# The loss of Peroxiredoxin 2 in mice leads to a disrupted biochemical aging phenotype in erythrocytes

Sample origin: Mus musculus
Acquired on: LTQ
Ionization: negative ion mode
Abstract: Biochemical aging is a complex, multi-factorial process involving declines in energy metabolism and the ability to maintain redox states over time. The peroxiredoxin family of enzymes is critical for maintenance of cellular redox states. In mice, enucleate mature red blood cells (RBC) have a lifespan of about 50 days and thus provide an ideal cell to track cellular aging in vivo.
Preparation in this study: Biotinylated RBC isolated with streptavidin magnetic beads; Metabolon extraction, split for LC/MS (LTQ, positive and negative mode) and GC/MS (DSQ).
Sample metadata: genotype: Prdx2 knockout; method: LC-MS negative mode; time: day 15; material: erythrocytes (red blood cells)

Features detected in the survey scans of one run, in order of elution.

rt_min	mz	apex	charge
5.87	571.0	3.9e3	-
5.87	430.3	3.0e3	-
5.87	216.2	2.5e3	-
5.87	327.3	8.5e3	-
5.87	635.6	8.2e3	-
5.87	848.5	5.5e3	1
5.87	207.1	5.5e3	-
5.87	606.4	5.3e3	-
5.87	210.1	4.4e3	-
5.87	457.3	4.2e3	-
5.87	440.5	4.2e3	-
5.87	305.3	3.8e3	-
5.87	272.4	3.7e3	-
5.87	587.6	3.5e3	-
5.87	880.6	3.4e3	-
5.87	583.4	3.3e3	-
5.87	901.8	3.3e3	-
5.87	910.7	2.3e3	-
5.88	412.1	7.5e3	-
5.88	618.6	6.6e3	-
5.88	436.4	5.6e3	-
5.88	336.4	5.3e3	-
5.88	114.2	4.9e3	-
5.88	363.1	4.0e3	-
5.88	379.3	3.9e3	-
5.88	840.5	2.6e3	-
5.88	893.8	2.3e3	-
5.89	392.5	8.4e3	-
5.89	636.8	7.1e3	-
5.89	412.8	6.3e3	-
5.89	408.5	5.9e3	-
5.89	225.2	5.4e3	-
5.89	508.6	5.4e3	-
5.89	212.2	4.7e3	-
5.89	342.6	4.6e3	-
5.89	902.3	3.1e3	-
5.89	506.6	1.1e4	1
5.89	570.0	8.2e3	-
5.89	542.5	6.5e3	-
5.89	367.1	4.9e3	-
5.89	623.7	4.9e3	-
5.89	413.2	4.4e3	-
5.89	240.2	3.8e3	-
5.89	483.3	3.6e3	-
5.89	496.4	3.3e3	-
5.89	632.6	3.2e3	-
5.89	754.4	3.0e3	-
5.89	628.8	2.9e3	-
5.89	669.4	2.9e3	-
5.89	656.8	2.7e3	-
5.89	361.4	2.6e3	-
5.89	826.6	2.4e3	-
5.89	455.3	2.2e3	-
5.89	323.3	1.9e3	-
5.90	808.4	8.0e3	-
5.90	411.5	6.2e3	-
5.90	557.2	5.4e3	-
5.90	429.0	5.0e3	-
5.90	635.9	4.9e3	-
5.90	806.5	4.5e3	-
5.90	289.3	3.7e3	-
5.90	644.5	3.6e3	-
5.90	452.6	3.6e3	-
5.90	680.4	3.5e3	-
5.90	554.8	3.4e3	-
5.90	478.8	3.3e3	-
5.90	376.4	3.2e3	-
5.90	280.3	3.2e3	-
5.90	386.4	2.9e3	-
5.90	433.2	2.9e3	-
5.90	362.5	2.8e3	-
5.90	825.8	2.3e3	-
5.90	657.7	2.2e3	-
5.90	741.5	1.5e3	-
5.91	152.2	9.0e3	-
5.91	780.1	8.9e3	-
5.91	464.3	7.0e3	-
5.91	870.4	6.7e3	-
5.91	375.3	6.6e3	-
5.91	416.4	6.3e3	-
5.91	624.8	4.7e3	-
5.91	456.4	4.5e3	-
5.91	265.3	4.3e3	-
5.92	279.3	7.9e3	-
5.92	566.6	5.8e3	-
5.92	611.1	5.7e3	-
5.92	595.6	5.0e3	-
5.92	747.2	4.9e3	-
5.92	891.2	4.7e3	-
5.92	415.2	4.5e3	-
5.92	839.5	4.1e3	-
5.92	784.4	3.6e3	-
5.92	400.9	3.4e3	-
5.92	701.5	2.5e3	-
5.92	419.4	8.4e3	-
5.92	398.6	8.0e3	-
5.92	652.7	7.9e3	-
5.92	708.7	6.2e3	-
5.92	493.3	5.3e3	-
5.92	864.2	4.3e3	-
5.92	468.3	3.9e3	-
5.92	642.4	3.9e3	-
5.92	670.4	3.8e3	-
5.92	356.8	3.1e3	-
5.93	507.3	6.3e3	-
5.93	462.5	5.2e3	-
5.93	868.4	4.8e3	-
5.93	866.6	4.7e3	-
5.93	438.4	3.8e3	-
5.93	823.2	3.5e3	1
5.93	274.5	3.4e3	-
5.93	582.2	3.2e3	-
5.93	603.5	3.1e3	-
5.93	388.7	3.0e3	-
5.93	321.5	2.8e3	-
5.93	204.2	2.6e3	-
5.93	224.2	2.2e3	-
5.94	506.3	1.2e4	-
5.94	574.5	9.8e3	1
5.94	793.5	7.4e3	-
5.94	399.2	6.7e3	-
5.94	690.5	6.6e3	-
5.94	396.5	6.4e3	-
5.94	371.0	6.0e3	-
5.94	411.4	4.6e3	-
5.94	306.4	2.4e3	-
5.94	465.3	6.8e3	-
5.94	716.3	6.8e3	-
5.94	177.2	6.4e3	-
5.94	844.2	5.1e3	-
5.94	534.8	5.1e3	-
5.94	602.6	4.7e3	-
5.94	723.3	4.2e3	-
5.94	678.7	3.4e3	-
5.94	504.5	2.8e3	-
5.94	435.4	2.6e3	-
5.95	250.3	1.2e4	-
5.95	880.0	1.0e4	-
5.95	817.4	8.2e3	-
5.95	423.2	6.4e3	-
5.95	348.4	6.2e3	-
5.95	844.6	4.2e3	-
5.95	688.6	3.9e3	-
5.95	377.4	3.3e3	-
5.95	708.3	3.2e3	-
5.95	427.4	2.0e3	-
5.96	762.7	1.1e4	-
5.96	829.4	9.6e3	-
5.96	658.8	7.3e3	-
5.96	721.6	6.5e3	-
5.96	337.4	5.8e3	-
5.96	709.3	5.7e3	-
5.96	338.5	5.7e3	-
5.96	808.2	5.5e3	-
5.96	520.5	5.4e3	1
5.96	794.5	5.1e3	-
5.96	654.4	4.2e3	-
5.96	772.7	3.4e3	-
5.96	792.5	1.2e4	-
5.96	828.5	9.8e3	-
5.96	806.1	7.8e3	-
5.96	374.9	6.4e3	-
5.96	262.3	6.1e3	-
5.96	303.4	5.8e3	-
5.96	849.5	5.7e3	1
5.96	408.4	4.9e3	-
5.96	695.6	4.6e3	-
5.96	387.0	4.3e3	-
5.96	508.5	3.1e3	-
5.97	722.4	9.5e3	-
5.97	120.2	7.0e3	-
5.97	661.8	4.8e3	-
5.97	567.6	4.3e3	-
5.97	689.3	4.2e3	-
5.97	695.0	3.9e3	-
5.97	616.5	3.9e3	-
5.97	194.2	3.9e3	-
5.97	509.5	3.8e3	-
5.97	681.9	3.6e3	-
5.97	583.4	3.2e3	-
5.97	275.4	3.1e3	-
5.97	642.0	3.0e3	-
5.97	671.1	2.2e3	-
5.98	879.7	1.0e4	-
5.98	858.5	8.9e3	-
5.98	212.2	7.3e3	-
5.98	863.4	6.6e3	-
5.98	693.5	6.0e3	-
5.98	722.7	5.5e3	-
5.98	597.0	5.5e3	-
5.98	309.3	4.9e3	-
5.98	609.5	4.4e3	-
5.98	705.6	2.8e3	-
5.98	246.2	2.5e3	-
5.98	563.6	2.1e3	-
5.99	610.5	8.1e3	-
5.99	865.9	5.6e3	-
5.99	461.5	5.2e3	-
5.99	140.4	5.1e3	-
5.99	676.6	4.7e3	-
5.99	247.1	3.9e3	-
5.99	385.4	3.2e3	-
5.99	302.3	3.1e3	-
5.99	342.5	2.9e3	-
5.99	400.7	9.8e3	-
5.99	651.8	6.4e3	-
5.99	464.2	6.3e3	-
5.99	653.6	5.8e3	-
5.99	787.7	5.5e3	-
5.99	642.5	5.2e3	-
5.99	355.4	5.0e3	-
5.99	393.3	4.9e3	-
5.99	687.9	4.5e3	-
5.99	607.1	4.2e3	-
5.99	216.2	3.6e3	-
5.99	412.9	3.5e3	-
5.99	386.5	3.2e3	-
5.99	273.4	2.8e3	-
6.00	329.3	1.2e4	-
6.00	137.1	1.2e4	-
6.00	499.9	9.5e3	-
6.00	314.4	8.2e3	-
6.00	881.0	6.8e3	-
6.00	867.2	5.3e3	-
6.00	608.7	5.1e3	-
6.00	463.1	5.0e3	-
6.00	606.6	5.0e3	-
6.00	840.3	4.7e3	-
6.00	391.2	4.4e3	-
6.00	433.2	3.7e3	-
6.00	535.6	3.3e3	-
6.00	734.8	3.0e3	-
6.00	538.7	3.0e3	-
6.00	705.3	2.7e3	-
6.00	414.8	2.7e3	-
6.00	260.1	2.3e3	-
6.00	240.2	2.2e3	-
6.00	798.6	2.2e3	-
6.00	557.1	9.2e3	-
6.00	401.0	8.7e3	-
6.00	242.4	7.1e3	-
6.00	400.2	5.7e3	-
6.00	426.6	5.7e3	-
6.00	507.6	4.7e3	-
6.00	696.9	4.3e3	-
6.00	668.6	4.1e3	-
6.00	430.0	4.0e3	-
6.00	196.2	4.0e3	-
6.00	795.5	3.8e3	-
6.00	750.4	2.7e3	-
6.00	274.2	2.6e3	-
6.00	909.8	2.2e3	-
6.01	774.9	8.4e3	-
6.01	610.9	7.7e3	-
6.01	767.5	6.8e3	1
6.01	716.6	6.6e3	-
6.01	328.5	6.4e3	-
6.01	282.3	6.1e3	-
6.01	854.3	6.0e3	-
6.01	358.4	5.3e3	-
6.01	809.5	4.3e3	-
6.01	764.7	3.9e3	-
6.01	628.3	3.4e3	-
6.01	692.6	3.3e3	-
6.01	280.4	3.1e3	-
6.01	306.4	3.0e3	-
6.01	275.1	2.8e3	-
6.01	673.6	2.3e3	-
6.02	397.5	1.0e4	-
6.02	506.6	8.0e3	-
6.02	237.5	5.3e3	-
6.02	592.5	5.0e3	-
6.02	422.5	4.6e3	-
6.02	565.9	4.3e3	-
6.02	362.5	2.5e3	-
6.03	505.9	1.0e4	-
6.03	144.4	9.7e3	-
6.03	888.6	9.1e3	-
6.03	749.6	6.1e3	-
6.03	710.9	6.0e3	-
6.03	780.3	5.2e3	-
6.03	357.2	5.0e3	-
6.03	416.3	4.5e3	-
6.03	453.7	3.9e3	-
6.03	370.6	3.9e3	-
6.03	535.9	3.5e3	-
6.03	512.5	3.5e3	1
6.03	725.1	2.9e3	-
6.03	496.5	2.6e3	-
6.03	675.7	2.5e3	-
6.03	912.9	2.4e3	-
6.03	671.6	2.1e3	-
6.03	898.1	1.8e3	-
6.03	239.1	8.6e3	-
6.03	902.7	8.6e3	-
6.03	374.4	6.1e3	-
6.03	460.6	5.7e3	-
6.03	635.6	4.8e3	-
6.03	878.6	4.7e3	-
6.03	619.7	4.4e3	-
6.03	539.7	3.0e3	-
6.03	581.6	2.1e3	-
6.03	323.4	1.8e3	-
6.04	167.1	8.9e3	-
6.04	805.2	6.3e3	-
6.04	478.4	5.5e3	-
6.04	315.4	5.3e3	-
6.04	597.2	3.7e3	-
6.04	428.1	3.4e3	-
6.04	456.4	3.1e3	-
6.04	287.4	2.8e3	-
6.04	440.3	2.8e3	-
6.04	110.1	2.2e3	-
6.04	466.6	2.2e3	-
6.05	637.3	9.2e3	-
6.05	695.1	5.2e3	1
6.05	707.8	4.9e3	-
6.05	357.4	4.8e3	-
6.05	455.6	4.4e3	-
6.05	437.4	3.9e3	-
6.05	624.6	3.4e3	-
6.05	563.6	3.4e3	-
6.05	715.3	2.9e3	-
6.05	457.4	2.9e3	-
6.05	594.6	1.8e3	-
6.05	395.5	1.1e4	-
6.05	373.0	1.1e4	-
6.05	645.8	7.9e3	-
6.05	776.8	7.6e3	-
6.05	796.4	6.6e3	-
6.05	779.7	5.0e3	-
6.05	411.4	5.0e3	-
6.05	574.6	4.8e3	-
6.05	354.6	4.7e3	-
6.05	386.6	4.0e3	-
6.05	584.5	3.4e3	-
6.05	273.0	2.9e3	-
6.05	263.4	2.3e3	-
6.05	296.3	2.3e3	-
6.05	826.4	2.2e3	-
6.06	148.1	5.3e3	-
6.06	701.7	4.5e3	-
6.06	442.5	4.4e3	-
6.06	844.4	4.3e3	-
6.06	689.0	3.5e3	-
6.06	677.7	3.4e3	-
6.06	864.4	3.3e3	-
6.06	681.2	3.1e3	-
6.07	872.9	1.2e4	-
6.07	748.5	1.0e4	-
6.07	452.3	7.8e3	1
6.07	803.4	7.4e3	-
6.07	212.2	6.9e3	-
6.07	479.7	6.5e3	-
6.07	804.5	6.3e3	-
6.07	477.6	5.8e3	-
6.07	644.5	5.5e3	-
6.07	853.8	3.8e3	-
6.07	674.8	3.7e3	-
6.07	432.8	3.1e3	-
6.07	867.4	2.8e3	-
6.07	302.3	2.7e3	-
6.07	781.4	2.3e3	-
6.08	889.1	1.2e4	-
6.08	264.3	8.5e3	-
6.08	636.5	4.0e3	-
6.08	711.2	2.7e3	-
6.08	540.9	2.5e3	-
6.08	672.5	2.4e3	-
6.08	904.6	2.3e3	-
6.08	705.6	2.3e3	-
6.08	914.5	1.7e3	-
6.08	211.2	1.0e4	-
6.08	407.7	7.5e3	-
6.08	689.7	7.3e3	-
6.08	479.4	6.7e3	-
6.08	431.4	6.2e3	-
6.08	775.7	6.2e3	-
6.08	596.3	4.5e3	-
6.08	695.6	4.4e3	-
6.08	612.0	3.8e3	-
6.08	268.3	3.7e3	-
6.08	498.6	3.6e3	-
6.08	569.0	3.2e3	-
6.08	457.1	2.9e3	-
6.08	795.5	2.8e3	-
6.08	438.4	2.6e3	-
6.08	683.1	2.5e3	-
6.08	490.8	2.3e3	-
6.08	735.7	2.2e3	-
6.09	187.2	1.2e4	-
6.09	352.7	1.0e4	-
6.09	667.6	6.6e3	-
6.09	877.6	6.1e3	-
6.09	132.2	5.9e3	-
6.09	882.1	5.9e3	-
6.09	391.5	5.4e3	-
6.09	822.1	5.0e3	-
6.09	465.1	4.2e3	-
6.09	220.3	3.9e3	-
